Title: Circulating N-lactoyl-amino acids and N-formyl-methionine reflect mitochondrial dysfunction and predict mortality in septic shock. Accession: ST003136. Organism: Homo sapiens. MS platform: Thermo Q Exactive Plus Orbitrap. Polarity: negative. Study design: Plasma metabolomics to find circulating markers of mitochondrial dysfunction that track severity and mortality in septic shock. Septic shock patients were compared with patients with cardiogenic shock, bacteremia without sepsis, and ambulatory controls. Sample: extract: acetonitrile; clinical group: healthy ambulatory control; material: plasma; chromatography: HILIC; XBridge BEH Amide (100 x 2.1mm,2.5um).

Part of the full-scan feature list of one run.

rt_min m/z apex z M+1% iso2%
2.05 410.987 7.0e4 - - -
2.05 412.985 6.8e4 - - -
2.05 293.008 4.5e4 - - -
2.05 169.098 3.4e4 - - -
2.07 885.550 1.6e5 1 67 21
2.07 331.130 6.7e4 - - -
2.07 147.045 6.2e4 - - -
2.07 115.082 3.9e4 - - -
2.09 151.034 1.1e5 - - -
2.09 392.289 8.0e4 - - -
2.09 142.087 7.3e4 - - -
2.09 222.026 5.5e4 - - -
2.09 554.311 3.9e4 - - -
2.09 93.032 3.8e4 - - -
2.09 647.377 3.8e4 - - -
2.09 118.911 3.8e4 - - -
2.09 291.010 3.6e4 - - -
2.11 189.004 3.1e5 1 9 -
2.11 117.019 2.0e5 - - -
2.11 108.054 1.0e5 - - -
2.11 218.896 8.0e4 - - -
2.11 198.799 5.4e4 - - -
2.11 253.967 5.1e4 - - -
2.11 243.766 4.6e4 - - -
2.11 153.047 4.4e4 - - -
2.11 216.898 4.4e4 - - -
2.11 114.986 3.7e4 - - -
2.11 301.952 3.2e4 - - -
2.11 417.052 3.1e4 - - -
2.11 220.767 3.0e4 - - -
2.11 434.292 2.8e4 - - -
2.13 574.252 5.0e5 - - -
2.13 115.004 2.7e5 - - -
2.13 180.827 2.5e5 - - -
2.13 160.843 1.5e5 - - -
2.13 181.842 1.4e5 - - -
2.13 122.033 1.1e5 - - -
2.13 268.930 7.2e4 - - -
2.13 162.841 6.9e4 - - -
2.13 176.850 6.7e4 - - -
